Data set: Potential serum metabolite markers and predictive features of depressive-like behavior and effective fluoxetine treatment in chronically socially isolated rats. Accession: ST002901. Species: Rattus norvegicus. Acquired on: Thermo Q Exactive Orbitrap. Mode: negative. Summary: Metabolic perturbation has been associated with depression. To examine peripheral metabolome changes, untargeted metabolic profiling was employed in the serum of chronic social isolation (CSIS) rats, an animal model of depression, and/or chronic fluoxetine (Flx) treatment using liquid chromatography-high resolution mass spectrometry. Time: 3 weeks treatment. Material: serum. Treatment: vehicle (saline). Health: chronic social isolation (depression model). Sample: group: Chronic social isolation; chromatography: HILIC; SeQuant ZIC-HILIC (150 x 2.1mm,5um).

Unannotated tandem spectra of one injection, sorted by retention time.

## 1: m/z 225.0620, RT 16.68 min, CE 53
(52.643, 811); (52.915, 700); (77.576, 774); (78.668, 981); (132.497, 888); (137.710, 869); (213.136, 1000)

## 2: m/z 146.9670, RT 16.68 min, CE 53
(53.014, 77); (61.988, 1000); (87.926, 112); (138.921, 89)

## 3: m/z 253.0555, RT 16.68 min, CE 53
(61.988, 1000); (64.627, 71); (75.074, 74); (84.565, 72); (88.378, 84); (97.696, 86); (117.875, 77); (128.676, 84); (153.280, 76); (196.572, 84)

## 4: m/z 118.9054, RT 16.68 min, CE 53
(55.490, 721); (62.264, 1000); (67.153, 787); (73.336, 821); (73.616, 832); (93.425, 759)

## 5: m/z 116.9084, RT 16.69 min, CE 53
(64.064, 439); (73.030, 741); (99.927, 1000)

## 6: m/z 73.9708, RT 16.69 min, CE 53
(53.827, 758); (57.927, 809); (60.599, 738); (65.374, 1000); (67.564, 797)

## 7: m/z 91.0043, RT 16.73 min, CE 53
(50.986, 830); (76.083, 1000)

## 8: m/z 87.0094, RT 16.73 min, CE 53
(51.432, 166); (65.462, 212); (84.291, 186); (87.009, 1000)

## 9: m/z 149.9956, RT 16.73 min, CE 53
(51.435, 542); (68.663, 579); (75.057, 507); (91.016, 516); (104.669, 583); (112.365, 707); (149.996, 1000)

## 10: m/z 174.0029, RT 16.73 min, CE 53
(56.982, 54); (61.988, 1000); (70.076, 51); (122.896, 62); (127.905, 66)

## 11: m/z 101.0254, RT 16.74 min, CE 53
(54.734, 542); (55.435, 536); (64.916, 570); (72.300, 590); (73.030, 1000); (74.645, 583); (90.254, 640); (96.316, 745)

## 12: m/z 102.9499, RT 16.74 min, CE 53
(57.034, 682); (57.054, 334); (59.014, 1000); (68.932, 270); (73.030, 666)

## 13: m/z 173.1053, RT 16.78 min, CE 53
(57.928, 55); (72.905, 61); (76.970, 86); (83.050, 67); (131.084, 1000); (154.949, 198); (173.105, 121)

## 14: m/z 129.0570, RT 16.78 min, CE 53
(52.332, 937); (52.762, 795); (56.030, 751); (65.931, 950); (122.172, 1000); (124.259, 955)

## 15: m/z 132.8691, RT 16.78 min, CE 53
(51.373, 163); (60.666, 156); (69.746, 149); (71.555, 156); (80.430, 152); (132.869, 1000)

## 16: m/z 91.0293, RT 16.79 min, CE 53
(71.088, 255); (78.023, 250); (82.116, 255); (91.030, 1000)

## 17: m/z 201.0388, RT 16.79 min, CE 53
(61.186, 146); (69.261, 128); (76.862, 138); (80.220, 126); (89.025, 1000); (89.636, 134); (97.232, 123); (100.653, 143); (131.017, 151)

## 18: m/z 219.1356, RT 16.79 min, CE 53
(55.613, 170); (75.364, 178); (101.792, 226); (159.312, 220); (219.136, 1000)

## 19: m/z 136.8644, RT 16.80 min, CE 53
(66.891, 192); (93.035, 1000); (102.876, 200); (136.864, 448)

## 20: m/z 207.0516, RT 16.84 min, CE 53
(81.934, 671); (84.040, 994); (91.972, 1000); (108.882, 717); (174.845, 813)

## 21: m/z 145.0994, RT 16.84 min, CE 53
(56.093, 38); (58.414, 42); (68.156, 48); (72.786, 50); (79.611, 47); (91.975, 102); (100.715, 60); (121.352, 57); (134.100, 55); (145.099, 1000)

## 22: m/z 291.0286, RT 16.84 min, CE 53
(52.104, 627); (57.587, 754); (58.594, 1000); (59.600, 841); (106.293, 911); (217.774, 812); (266.905, 879)

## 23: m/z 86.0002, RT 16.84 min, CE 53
(54.705, 456); (56.691, 434); (67.284, 473); (67.873, 498); (74.776, 506); (86.000, 1000)

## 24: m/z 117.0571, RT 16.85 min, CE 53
(73.030, 660); (77.927, 250); (79.976, 256); (91.975, 394); (99.927, 1000); (111.042, 260); (117.057, 417)

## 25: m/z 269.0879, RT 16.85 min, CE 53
(87.893, 850); (89.025, 1000); (98.961, 877); (144.959, 906)

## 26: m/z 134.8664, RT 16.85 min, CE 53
(53.923, 223); (75.009, 671); (134.867, 1000)

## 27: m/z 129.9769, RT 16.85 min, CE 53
(61.988, 1000); (66.166, 357); (69.944, 385); (83.305, 326)

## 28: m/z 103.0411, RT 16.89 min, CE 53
(52.008, 191); (57.034, 691); (59.014, 758); (62.905, 235); (73.030, 460); (84.893, 237); (103.041, 1000)

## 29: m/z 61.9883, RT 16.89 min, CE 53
(61.988, 1000)

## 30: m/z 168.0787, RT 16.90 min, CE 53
(53.280, 451); (65.317, 522); (67.953, 520); (88.583, 546); (91.973, 530); (108.505, 477); (168.079, 1000)

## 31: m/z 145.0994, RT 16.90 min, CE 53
(59.396, 1000); (109.340, 917)

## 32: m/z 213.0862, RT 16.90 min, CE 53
(51.115, 80); (91.975, 210); (110.427, 98); (145.100, 1000); (194.708, 108)

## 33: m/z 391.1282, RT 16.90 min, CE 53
(57.917, 706); (91.976, 877); (161.147, 835); (161.874, 801); (163.942, 807); (391.128, 1000)

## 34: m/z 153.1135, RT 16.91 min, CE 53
(66.904, 245); (85.073, 240); (116.109, 292); (153.114, 1000)

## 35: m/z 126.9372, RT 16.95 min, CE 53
(59.977, 467); (60.009, 503); (82.947, 1000); (91.974, 632); (97.119, 545); (119.066, 586)

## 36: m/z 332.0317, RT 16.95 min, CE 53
(74.336, 787); (74.450, 906); (98.983, 809); (119.929, 853); (125.642, 1000)

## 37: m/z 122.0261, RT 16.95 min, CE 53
(59.971, 406); (61.988, 596); (94.031, 1000); (122.026, 507)

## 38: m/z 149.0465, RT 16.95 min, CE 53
(61.089, 531); (76.971, 1000); (89.025, 842); (91.975, 633); (114.077, 725); (116.858, 544)

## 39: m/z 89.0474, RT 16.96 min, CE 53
(71.014, 1000); (72.993, 243); (87.009, 611)

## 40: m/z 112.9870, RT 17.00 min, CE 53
(68.996, 1000); (84.888, 216); (104.912, 203); (107.901, 231)

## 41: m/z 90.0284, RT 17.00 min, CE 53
(53.755, 40); (69.281, 52); (71.623, 41); (74.567, 45); (86.837, 47); (90.028, 1000)

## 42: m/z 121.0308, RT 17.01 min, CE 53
(62.857, 205); (115.665, 243); (121.031, 1000)

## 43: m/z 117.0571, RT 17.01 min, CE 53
(52.447, 698); (54.406, 762); (71.180, 773); (72.924, 682); (74.025, 1000); (85.566, 799); (91.810, 926); (112.208, 792)

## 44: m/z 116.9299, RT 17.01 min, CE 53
(71.050, 495); (73.030, 395); (99.927, 1000); (116.930, 804)

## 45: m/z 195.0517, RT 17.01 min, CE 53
(54.302, 668); (60.367, 768); (64.126, 716); (64.170, 836); (79.469, 812); (83.703, 814); (103.209, 862); (108.996, 766); (150.389, 1000); (186.923, 713)

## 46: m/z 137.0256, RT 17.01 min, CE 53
(54.088, 130); (54.514, 134); (57.533, 115); (66.477, 128); (71.024, 146); (78.556, 158); (83.434, 128); (86.846, 145); (93.035, 1000); (125.741, 152)

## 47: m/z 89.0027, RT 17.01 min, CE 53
(71.014, 1000); (87.010, 777)

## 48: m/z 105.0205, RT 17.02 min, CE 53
(59.014, 1000); (60.831, 823); (66.507, 908); (91.974, 974); (95.325, 935)

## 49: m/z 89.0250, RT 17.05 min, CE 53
(71.014, 33); (87.009, 20); (89.025, 1000)

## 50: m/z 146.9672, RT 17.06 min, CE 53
(61.988, 1000); (89.025, 40); (101.944, 34); (112.869, 36)

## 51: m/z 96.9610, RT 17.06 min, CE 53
(50.172, 31); (50.781, 33); (64.624, 40); (78.959, 223); (79.958, 261); (96.961, 1000)

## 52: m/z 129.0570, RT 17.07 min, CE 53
(69.035, 440); (71.352, 403); (85.066, 1000)

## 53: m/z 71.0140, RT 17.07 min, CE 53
(59.784, 440); (71.014, 1000)

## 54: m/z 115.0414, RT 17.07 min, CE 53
(79.569, 936); (92.877, 965); (96.863, 1000)

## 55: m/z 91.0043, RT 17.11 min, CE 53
(53.814, 770); (63.295, 816); (64.879, 789); (70.371, 1000)

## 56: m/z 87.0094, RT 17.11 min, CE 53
(62.337, 183); (74.260, 239); (87.009, 1000)

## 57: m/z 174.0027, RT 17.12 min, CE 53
(61.988, 1000); (129.389, 62); (138.997, 61); (144.077, 64); (150.311, 61); (156.787, 61)

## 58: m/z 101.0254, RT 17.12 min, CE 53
(51.170, 321); (51.555, 415); (56.145, 358); (59.014, 409); (60.523, 485); (62.237, 389); (70.305, 448); (73.030, 1000); (87.640, 462)

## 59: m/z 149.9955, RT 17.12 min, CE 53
(55.085, 498); (58.118, 625); (64.346, 606); (88.240, 669); (107.141, 614); (149.996, 1000)

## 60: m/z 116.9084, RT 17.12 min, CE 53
(51.252, 364); (53.165, 436); (53.791, 341); (70.825, 525); (71.122, 442); (71.229, 389); (75.316, 391); (96.611, 445); (98.519, 432); (99.926, 1000)

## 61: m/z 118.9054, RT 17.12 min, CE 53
(57.110, 899); (60.624, 1000)

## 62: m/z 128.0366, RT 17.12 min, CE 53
(58.559, 745); (65.419, 885); (89.370, 1000)

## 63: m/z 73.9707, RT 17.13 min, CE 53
(66.584, 1000)

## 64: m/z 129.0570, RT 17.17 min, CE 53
(53.055, 530); (67.010, 563); (73.010, 555); (84.944, 1000); (91.975, 752); (129.057, 812)

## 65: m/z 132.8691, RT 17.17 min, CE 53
(72.139, 158); (75.325, 125); (81.062, 133); (89.550, 136); (132.869, 1000)

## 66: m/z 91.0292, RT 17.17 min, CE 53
(50.697, 202); (55.653, 271); (55.772, 279); (71.814, 260); (91.030, 1000)

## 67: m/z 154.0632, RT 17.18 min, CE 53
(51.982, 336); (79.043, 409); (93.047, 614); (127.879, 384); (137.037, 479); (154.064, 1000)

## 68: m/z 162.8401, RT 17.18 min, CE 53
(56.918, 876); (57.976, 928); (63.061, 1000); (74.056, 916); (79.105, 883)

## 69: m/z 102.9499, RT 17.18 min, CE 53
(57.034, 831); (59.014, 775); (73.030, 1000); (91.976, 366)

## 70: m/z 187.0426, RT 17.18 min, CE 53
(71.895, 243); (91.973, 294); (115.022, 1000); (187.043, 701)

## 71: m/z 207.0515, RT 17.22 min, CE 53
(51.661, 782); (61.770, 1000); (75.643, 897); (85.005, 868); (100.452, 801); (133.595, 999); (147.650, 883)

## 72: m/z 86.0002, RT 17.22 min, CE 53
(51.842, 449); (52.728, 499); (63.511, 490); (68.297, 501); (79.905, 529); (86.000, 1000)

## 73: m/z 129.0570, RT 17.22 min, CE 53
(52.387, 629); (55.741, 582); (58.549, 636); (75.607, 711); (75.976, 633); (91.973, 1000); (98.150, 746)

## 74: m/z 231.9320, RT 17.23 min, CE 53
(53.178, 791); (60.876, 662); (60.954, 839); (143.286, 930); (193.135, 1000)

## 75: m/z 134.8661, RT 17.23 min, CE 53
(57.052, 232); (57.064, 223); (75.009, 522); (94.031, 264); (113.120, 264); (134.867, 1000)

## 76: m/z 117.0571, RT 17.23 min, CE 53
(73.030, 382); (99.927, 1000); (103.986, 366); (117.057, 753)

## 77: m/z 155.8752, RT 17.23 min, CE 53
(54.506, 143); (57.975, 1000); (61.434, 147); (62.317, 167); (80.655, 184); (91.974, 222); (92.232, 208); (97.437, 164); (144.459, 221); (155.875, 196)

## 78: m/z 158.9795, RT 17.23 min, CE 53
(60.198, 762); (64.225, 951); (72.848, 750); (77.126, 882); (83.618, 1000); (90.532, 965); (96.598, 913); (104.007, 936)

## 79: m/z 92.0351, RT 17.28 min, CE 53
(51.003, 97); (57.824, 96); (74.451, 112); (85.212, 92); (92.035, 1000)

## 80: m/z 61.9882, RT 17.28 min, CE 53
(61.988, 1000)

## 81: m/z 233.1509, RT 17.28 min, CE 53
(66.880, 879); (85.082, 815); (85.087, 757); (94.881, 976); (212.252, 1000)

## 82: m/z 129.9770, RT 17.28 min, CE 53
(52.823, 212); (59.047, 217); (59.085, 241); (61.988, 1000); (65.615, 230); (66.820, 234); (104.351, 260)

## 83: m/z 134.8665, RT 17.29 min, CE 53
(71.014, 295); (75.009, 975); (86.944, 337); (134.867, 1000)

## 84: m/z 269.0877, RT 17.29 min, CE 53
(57.053, 571); (83.043, 733); (89.025, 845); (193.959, 1000)

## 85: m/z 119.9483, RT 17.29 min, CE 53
(50.427, 170); (58.761, 183); (61.988, 1000); (63.157, 147); (68.033, 166); (77.829, 163); (105.215, 243)

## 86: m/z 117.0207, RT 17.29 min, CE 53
(73.030, 666); (99.927, 1000)

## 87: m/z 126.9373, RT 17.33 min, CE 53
(51.858, 501); (54.114, 537); (62.988, 498); (71.550, 658); (77.496, 593); (82.947, 1000); (91.975, 592)

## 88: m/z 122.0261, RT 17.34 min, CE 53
(59.017, 378); (61.988, 808); (94.031, 741); (114.924, 448); (122.026, 1000)

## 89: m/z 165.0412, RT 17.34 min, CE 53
(67.898, 860); (71.912, 795); (75.009, 1000); (121.026, 860); (129.936, 893); (147.813, 849); (156.838, 869)

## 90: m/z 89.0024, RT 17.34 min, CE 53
(71.014, 1000); (72.993, 197); (87.009, 752)

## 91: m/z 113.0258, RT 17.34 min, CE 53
(62.427, 185); (68.996, 1000); (85.030, 329); (86.099, 213); (96.566, 224)

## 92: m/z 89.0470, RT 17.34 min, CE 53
(71.014, 1000); (87.009, 729)

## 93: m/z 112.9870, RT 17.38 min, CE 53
(67.061, 137); (68.996, 1000); (80.869, 141); (85.030, 156)

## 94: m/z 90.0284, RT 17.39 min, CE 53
(54.021, 39); (56.127, 36); (59.717, 42); (90.028, 1000)

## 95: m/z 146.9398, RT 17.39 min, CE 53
(61.988, 1000); (62.033, 39); (63.031, 40); (87.926, 57); (89.025, 67); (102.950, 67)

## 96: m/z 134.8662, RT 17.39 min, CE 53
(75.009, 325); (91.529, 151); (134.867, 1000)

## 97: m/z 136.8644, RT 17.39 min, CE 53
(54.392, 153); (54.560, 150); (57.800, 156); (61.880, 135); (63.813, 132); (92.697, 167); (93.036, 1000); (136.864, 443)

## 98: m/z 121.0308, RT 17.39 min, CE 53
(65.911, 217); (84.096, 239); (85.215, 224); (121.031, 1000)

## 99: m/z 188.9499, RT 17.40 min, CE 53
(55.085, 884); (68.092, 861); (97.916, 932); (107.949, 894); (130.858, 891); (139.951, 1000); (144.119, 825); (155.002, 869); (165.072, 923); (176.948, 835)

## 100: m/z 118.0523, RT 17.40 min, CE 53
(50.636, 774); (57.129, 960); (66.612, 849); (69.055, 1000); (74.262, 915); (78.669, 942); (114.652, 978); (114.678, 979)

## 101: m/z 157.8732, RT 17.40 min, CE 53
(50.985, 202); (56.172, 255); (57.976, 1000); (60.937, 248); (63.290, 234); (115.311, 248); (118.407, 242); (123.656, 252)

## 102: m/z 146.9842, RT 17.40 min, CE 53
(54.614, 34); (61.988, 1000); (62.321, 43); (64.419, 42); (85.909, 40); (89.025, 58); (92.569, 39); (96.539, 47)

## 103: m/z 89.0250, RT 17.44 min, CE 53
(71.014, 33); (87.009, 21); (89.025, 1000)

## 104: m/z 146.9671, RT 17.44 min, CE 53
(50.067, 29); (61.988, 1000); (74.882, 34); (87.926, 78); (102.950, 51); (104.011, 36)

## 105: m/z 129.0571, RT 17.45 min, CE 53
(50.219, 619); (56.201, 671); (61.433, 664); (61.568, 602); (67.379, 777); (85.066, 1000); (100.036, 650)

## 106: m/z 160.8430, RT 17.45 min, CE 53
(59.014, 810); (73.030, 1000); (133.074, 596); (154.863, 546); (160.843, 642)

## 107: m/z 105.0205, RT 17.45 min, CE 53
(55.920, 928); (62.561, 1000)

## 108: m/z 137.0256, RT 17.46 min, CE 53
(62.942, 102); (83.964, 111); (93.035, 1000)

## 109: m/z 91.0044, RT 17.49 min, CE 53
(50.345, 808); (50.410, 734); (58.962, 847); (60.332, 928); (77.231, 1000); (80.177, 921)

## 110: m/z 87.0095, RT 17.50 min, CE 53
(60.095, 215); (62.073, 232); (87.009, 1000)

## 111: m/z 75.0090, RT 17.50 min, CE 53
(51.482, 92); (60.940, 88); (75.009, 1000)

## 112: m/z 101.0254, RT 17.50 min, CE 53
(50.014, 371); (59.014, 488); (73.030, 1000); (77.205, 427)

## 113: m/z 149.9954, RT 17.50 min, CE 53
(56.890, 834); (57.001, 738); (123.103, 1000); (126.028, 923)

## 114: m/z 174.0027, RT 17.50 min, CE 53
(61.988, 1000); (89.025, 59); (104.125, 38); (112.848, 39)

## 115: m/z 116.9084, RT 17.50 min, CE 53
(50.583, 224); (53.532, 252); (54.541, 272); (56.129, 263); (57.364, 304); (60.844, 257); (76.861, 276); (99.927, 1000)

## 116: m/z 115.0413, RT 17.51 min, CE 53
(98.100, 1000); (112.990, 950)

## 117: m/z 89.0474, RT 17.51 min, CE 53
(71.014, 1000); (87.009, 621)

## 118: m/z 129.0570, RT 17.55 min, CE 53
(57.346, 642); (59.784, 685); (64.468, 698); (67.139, 608); (74.850, 660); (84.943, 1000); (112.431, 652); (126.280, 727)
